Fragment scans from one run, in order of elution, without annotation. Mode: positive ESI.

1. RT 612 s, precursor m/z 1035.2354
[89.0601,5]
[133.0870,12]
[177.1140,7]
[265.2518,4]
[281.2505,8]
[283.2651,21]
[284.2671,3]
[307.2643,12]
[309.2805,100]
[310.2830,21]
[311.2912,4]
[323.2595,5]

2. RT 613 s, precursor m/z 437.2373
[421.2059,9]
[435.2210,19]
[437.2353,100]

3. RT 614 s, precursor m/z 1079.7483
[89.0601,7]
[133.0868,12]
[177.1133,6]
[265.2564,4]
[281.2490,10]
[283.2648,23]
[284.2677,5]
[307.2641,12]
[309.2804,100]
[310.2842,22]
[311.2904,4]
[481.2640,3]
[1079.7377,4]

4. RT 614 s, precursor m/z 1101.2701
[89.0597,4]
[133.0868,12]
[177.1141,6]
[281.2480,11]
[283.2639,25]
[284.2683,5]
[307.2649,15]
[308.2692,4]
[309.2803,100]
[310.2833,20]
[311.2904,4]
[323.2606,4]
[569.3162,3]
[1101.2601,4]

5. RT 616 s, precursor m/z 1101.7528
[89.0601,7]
[133.0872,13]
[177.1128,6]
[265.2534,4]
[281.2504,9]
[283.2646,24]
[284.2688,4]
[307.2643,14]
[309.2803,100]
[310.2832,22]
[353.3070,3]
[1101.7371,4]

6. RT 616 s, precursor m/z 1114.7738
[89.0602,5]
[133.0865,10]
[177.1140,6]
[265.2537,3]
[281.2498,3]
[283.2656,15]
[284.2674,4]
[307.2648,18]
[308.2658,4]
[309.2802,100]
[310.2841,20]
[311.2884,3]
[1111.7333,5]
[1112.2571,4]
[1112.7446,4]
[1113.2538,5]

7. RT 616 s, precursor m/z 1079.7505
[89.0597,4]
[133.0864,14]
[177.1136,6]
[265.2539,4]
[281.2508,10]
[283.2648,25]
[284.2678,4]
[307.2651,12]
[309.2801,100]
[310.2829,23]
[311.2921,3]
[323.2589,4]
[481.2628,3]
[1079.7399,4]

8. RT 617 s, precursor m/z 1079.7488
[89.0598,6]
[133.0867,14]
[177.1126,6]
[265.2536,4]
[281.2487,9]
[283.2647,23]
[284.2685,5]
[307.2646,12]
[308.2685,3]
[309.2805,100]
[310.2840,24]
[311.2904,4]
[323.2590,3]
[569.3149,3]

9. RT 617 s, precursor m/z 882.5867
[89.0601,4]
[95.0852,4]
[133.0869,11]
[177.1133,5]
[265.2553,5]
[283.2644,20]
[284.2670,4]
[307.2646,16]
[308.2701,4]
[309.2800,100]
[310.2844,21]
[311.2903,4]
[437.2371,3]
[525.2894,3]
[569.3162,4]
[613.3453,4]
[879.6904,6]
[880.6929,4]
[882.5742,5]

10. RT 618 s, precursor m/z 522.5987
[184.0753,1]
[270.3159,2]
[271.3189,1]
[309.2794,2]
[520.5844,3]
[522.5981,100]

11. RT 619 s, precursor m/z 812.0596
[87.0442,92]
[117.0909,12]
[133.0863,14]
[145.0870,13]
[146.9826,17]
[157.1222,6]
[175.1336,9]
[177.1110,8]
[184.0744,100]
[185.0776,7]
[200.1226,11]
[203.1277,30]
[233.1754,10]
[261.1715,12]
[265.2508,6]
[281.2466,8]
[283.2632,21]
[284.2690,7]
[307.2649,13]
[309.2800,71]
[310.2846,15]
[325.2810,5]
[341.1963,6]
[417.2453,6]
[525.2881,6]
[533.3298,5]
[627.5356,8]
[749.5060,7]
[751.5306,12]
[808.5319,9]
[808.5764,11]
[809.0316,5]
[809.5354,12]
[809.5900,12]
[812.0594,6]

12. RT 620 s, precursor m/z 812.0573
[87.0446,80]
[88.0462,6]
[109.1009,4]
[115.0765,6]
[117.0923,10]
[133.0872,8]
[145.0880,6]
[146.9837,14]
[175.1333,6]
[177.1133,5]
[184.0749,100]
[185.0797,5]
[200.1242,5]
[203.1297,19]
[229.1447,6]
[233.1765,5]
[261.1718,9]
[281.2449,6]
[283.2644,16]
[307.2633,9]
[309.2802,57]
[310.2824,14]
[319.2119,6]
[341.1943,5]
[359.2023,4]
[525.2870,4]
[533.3311,4]
[627.5304,7]
[808.5466,8]
[809.2000,4]
[809.5563,8]
[809.6454,7]
[810.0301,5]
[810.5013,5]

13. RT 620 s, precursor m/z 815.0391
[87.0436,47]
[88.0480,5]
[89.0603,7]
[133.0872,14]
[145.0876,7]
[177.1137,6]
[184.0748,80]
[200.1216,6]
[203.1288,20]
[229.1411,5]
[233.1789,5]
[261.1708,8]
[265.2596,4]
[281.2495,6]
[282.2540,4]
[283.2649,24]
[284.2689,5]
[307.2634,10]
[309.2804,70]
[310.2851,13]
[311.2940,5]
[359.1994,5]
[457.2753,5]
[475.2926,4]
[481.2635,4]
[533.3284,6]
[569.3137,6]
[766.5113,4]
[811.5538,5]
[812.0453,8]
[812.5679,10]
[812.6050,11]
[813.0594,6]
[815.0388,100]

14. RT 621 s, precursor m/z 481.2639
[465.2311,4]
[479.2433,11]
[481.2639,100]

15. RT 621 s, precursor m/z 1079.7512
[89.0603,5]
[133.0860,10]
[177.1137,6]
[281.2495,9]
[283.2654,24]
[284.2673,5]
[307.2652,10]
[309.2805,100]
[310.2825,20]
[311.2891,4]

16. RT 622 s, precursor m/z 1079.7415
[89.0600,6]
[133.0872,11]
[177.1133,6]
[265.2549,4]
[281.2484,10]
[283.2647,26]
[284.2678,6]
[307.2653,10]
[309.2802,100]
[310.2839,22]
[311.2884,4]

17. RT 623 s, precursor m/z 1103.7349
[89.0598,6]
[133.0865,11]
[177.1136,6]
[265.2550,3]
[281.2495,6]
[283.2648,20]
[284.2682,4]
[307.2654,11]
[308.2690,3]
[309.2807,100]
[310.2840,22]
[311.2919,4]
[481.2632,3]
[525.2895,3]
[1101.7633,4]
[1103.7426,12]

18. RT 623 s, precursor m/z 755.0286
[87.0446,5]
[89.0600,4]
[109.1036,3]
[133.0869,8]
[155.0732,5]
[177.1150,5]
[184.0754,38]
[265.2552,3]
[309.2808,100]
[310.2821,18]
[311.2955,92]
[312.3009,24]
[752.5498,3]
[753.5084,5]

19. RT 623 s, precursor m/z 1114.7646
[89.0597,5]
[133.0863,11]
[177.1129,6]
[281.2495,3]
[283.2643,15]
[284.2681,3]
[307.2653,18]
[308.2648,4]
[309.2799,100]
[310.2836,21]
[311.2911,3]
[353.3069,3]
[1111.7263,6]
[1112.2524,4]
[1112.7499,5]
[1113.2487,5]
[1114.7664,4]

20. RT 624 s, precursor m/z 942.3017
[89.0599,4]
[133.0866,8]
[177.1137,4]
[265.2553,5]
[283.2643,11]
[307.2636,5]
[309.2807,100]
[310.2841,22]
[311.2923,4]
[939.6022,4]
[940.6146,4]

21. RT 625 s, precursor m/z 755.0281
[133.0864,6]
[155.0729,3]
[177.1140,4]
[184.0746,33]
[267.2720,3]
[283.2646,4]
[307.2592,3]
[309.2815,100]
[310.2817,24]
[311.2961,96]
[312.2983,22]
[751.4802,4]
[751.9926,3]
[752.4907,5]

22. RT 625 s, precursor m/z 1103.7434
[89.0602,4]
[133.0866,11]
[177.1133,5]
[265.2516,4]
[281.2489,8]
[283.2649,18]
[284.2677,4]
[307.2648,11]
[308.2685,3]
[309.2800,100]
[310.2842,23]
[311.2916,4]
[323.2609,3]
[569.3139,3]
[1101.7605,4]
[1103.7441,13]

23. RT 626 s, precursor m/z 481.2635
[465.2255,8]
[479.2460,15]
[481.2597,100]

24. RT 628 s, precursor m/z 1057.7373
[89.0599,3]
[133.0866,11]
[177.1135,6]
[265.2524,4]
[281.2498,8]
[283.2651,23]
[284.2691,4]
[307.2637,11]
[308.2686,3]
[309.2803,100]
[310.2842,18]
[311.2897,4]

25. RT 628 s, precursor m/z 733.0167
[87.0446,4]
[89.0595,8]
[99.0813,3]
[109.1036,5]
[133.0876,9]
[135.1179,3]
[157.1235,7]
[184.0754,22]
[221.1397,3]
[265.2511,5]
[267.2747,4]
[309.2800,100]
[310.2832,26]
[311.2959,100]
[312.3009,23]
[337.3067,3]
[367.3400,6]
[383.3296,3]
[729.4891,7]
[729.9877,6]
[730.4891,9]
[731.4916,7]
[733.0216,4]

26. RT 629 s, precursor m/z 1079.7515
[89.0595,5]
[133.0863,13]
[177.1120,5]
[265.2522,3]
[281.2489,12]
[283.2639,25]
[284.2681,4]
[307.2649,12]
[308.2685,3]
[309.2805,100]
[310.2829,23]
[311.2914,5]
[323.2608,4]
[437.2341,3]

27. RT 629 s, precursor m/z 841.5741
[81.0704,5]
[87.0448,34]
[89.0598,8]
[95.0858,5]
[117.0929,6]
[123.1163,4]
[133.0859,8]
[145.0845,5]
[175.1348,6]
[177.1151,4]
[184.0752,4]
[200.1239,5]
[203.1290,17]
[229.1452,4]
[233.1798,4]
[261.1707,4]
[265.2576,4]
[281.2523,5]
[283.2641,18]
[284.2678,4]
[307.2668,15]
[308.2679,5]
[309.2802,100]
[310.2838,27]
[311.2898,5]
[613.3451,5]
[838.2173,4]
[838.5553,6]
[838.8810,4]
[839.0472,4]
[839.5461,11]
[839.8677,4]
[840.0511,7]
[841.5778,6]

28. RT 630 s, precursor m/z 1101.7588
[89.0603,6]
[133.0860,13]
[177.1134,5]
[281.2484,10]
[283.2641,24]
[284.2695,6]
[307.2639,15]
[308.2669,4]
[309.2802,100]
[310.2840,22]
[311.2916,4]
[525.2867,3]
[1101.7433,4]

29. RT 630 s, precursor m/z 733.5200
[87.0420,5]
[89.0606,4]
[109.1013,3]
[121.1021,3]
[133.0872,6]
[135.1171,3]
[155.0722,3]
[157.1197,3]
[184.0756,14]
[307.2618,4]
[309.2816,100]
[310.2824,23]
[311.2957,98]
[312.2992,21]
[313.3019,4]
[367.3539,4]
[479.2520,4]
[729.9868,4]
[730.5011,7]
[730.9701,3]
[731.4987,9]
[731.9971,4]

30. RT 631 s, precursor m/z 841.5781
[87.0446,28]
[89.0591,4]
[97.1016,3]
[117.0939,8]
[133.0865,7]
[135.1188,3]
[145.0870,5]
[163.1491,4]
[177.1126,3]
[200.1241,6]
[203.1294,14]
[233.1757,4]
[261.1709,4]
[265.2550,5]
[281.2460,5]
[283.2655,23]
[284.2692,3]
[307.2643,19]
[308.2691,4]
[309.2803,100]
[310.2844,25]
[311.2948,6]
[319.2101,3]
[525.2916,4]
[569.3131,6]
[613.3440,3]
[838.5541,5]
[839.0293,3]
[839.0906,4]
[839.5494,10]
[839.8817,5]
[840.0501,6]
[841.5737,7]

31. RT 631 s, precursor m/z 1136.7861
[89.0600,5]
[133.0874,11]
[177.1132,5]
[283.2651,16]
[307.2646,23]
[308.2655,4]
[309.2801,100]
[310.2831,25]
[311.2888,4]
[353.3076,4]
[1133.7527,4]
[1134.2542,3]
[1134.7667,6]
[1135.2660,5]
[1136.7709,4]

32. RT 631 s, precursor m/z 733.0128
[87.0449,5]
[89.0597,4]
[111.1166,3]
[121.1027,4]
[133.0875,6]
[157.1239,4]
[177.1123,3]
[184.0745,16]
[247.2437,4]
[265.2556,3]
[309.2806,100]
[310.2822,25]
[311.2965,97]
[312.2980,18]
[367.3537,4]
[729.4860,6]
[729.9799,6]
[730.4974,9]
[731.4824,6]
[733.0146,4]

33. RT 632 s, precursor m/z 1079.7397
[89.0600,5]
[133.0871,11]
[177.1140,5]
[265.2548,4]
[281.2496,9]
[283.2649,22]
[284.2670,5]
[307.2638,13]
[308.2688,3]
[309.2799,100]
[310.2841,21]
[311.2903,4]
[323.2598,3]
[1076.7124,3]
[1079.7291,4]

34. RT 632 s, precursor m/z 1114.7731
[89.0608,5]
[133.0862,11]
[177.1132,5]
[265.2526,4]
[283.2647,16]
[284.2663,3]
[307.2647,19]
[308.2685,5]
[309.2807,100]
[310.2838,21]
[311.2925,4]
[1111.3898,3]
[1111.7384,6]
[1112.2437,4]
[1112.7501,6]
[1113.2590,5]
[1114.7667,5]

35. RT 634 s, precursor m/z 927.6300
[133.0866,9]
[265.2545,5]
[283.2655,14]
[307.2661,4]
[309.2798,100]
[310.2841,21]
[311.2894,3]
[927.6236,3]

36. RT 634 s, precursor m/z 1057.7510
[89.0601,6]
[133.0868,11]
[177.1122,5]
[281.2481,11]
[283.2652,22]
[284.2697,6]
[307.2650,11]
[309.2805,100]
[310.2835,23]
[311.2910,5]
[323.2592,3]

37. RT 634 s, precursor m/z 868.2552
[87.0456,3]
[89.0604,7]
[95.0851,4]
[133.0873,7]
[177.1140,3]
[265.2543,7]
[283.2648,28]
[284.2690,6]
[307.2657,17]
[308.2682,7]
[309.2798,100]
[310.2829,21]
[311.2910,3]
[437.2364,3]
[569.3101,4]
[657.3651,3]

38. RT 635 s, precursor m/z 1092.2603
[89.0594,4]
[133.0867,11]
[177.1126,6]
[265.2533,3]
[281.2489,3]
[283.2630,14]
[284.2699,3]
[307.2653,18]
[308.2691,5]
[309.2803,100]
[310.2841,23]
[311.2881,5]
[481.2606,4]
[569.3146,3]
[1089.7338,5]
[1090.2250,4]
[1090.7351,9]
[1092.2571,3]

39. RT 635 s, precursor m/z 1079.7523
[89.0594,4]
[133.0858,10]
[177.1133,6]
[265.2532,4]
[281.2497,14]
[283.2650,26]
[284.2708,4]
[307.2647,15]
[309.2804,100]
[310.2845,22]
[311.2905,4]
[1076.3646,3]

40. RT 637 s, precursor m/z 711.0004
[95.0849,3]
[129.0553,4]
[133.0867,5]
[177.1160,5]
[283.2607,5]
[309.2303,3]
[309.2799,85]
[310.2822,17]
[311.2965,100]
[312.3011,17]
[313.3019,4]
[707.4838,6]
[707.9711,5]
[708.4442,5]
[708.5046,9]
[709.0074,5]
[709.3828,3]
[709.4755,8]

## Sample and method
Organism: Leptospira
Acquired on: maXis
Study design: Leptospira were grown in two media, EMJH and a minimal medium (MM), and extracted at different culture volumes to optimize extraction. Metabolite profiles are compared across media and volumes, with blank injections as controls.
Medium: EMJH
Method: C18 RP-UHPLC, maXis Impact, positive mode
Extract: 2.5 mL culture volume extracted
Keywords: seed grants, leptospira
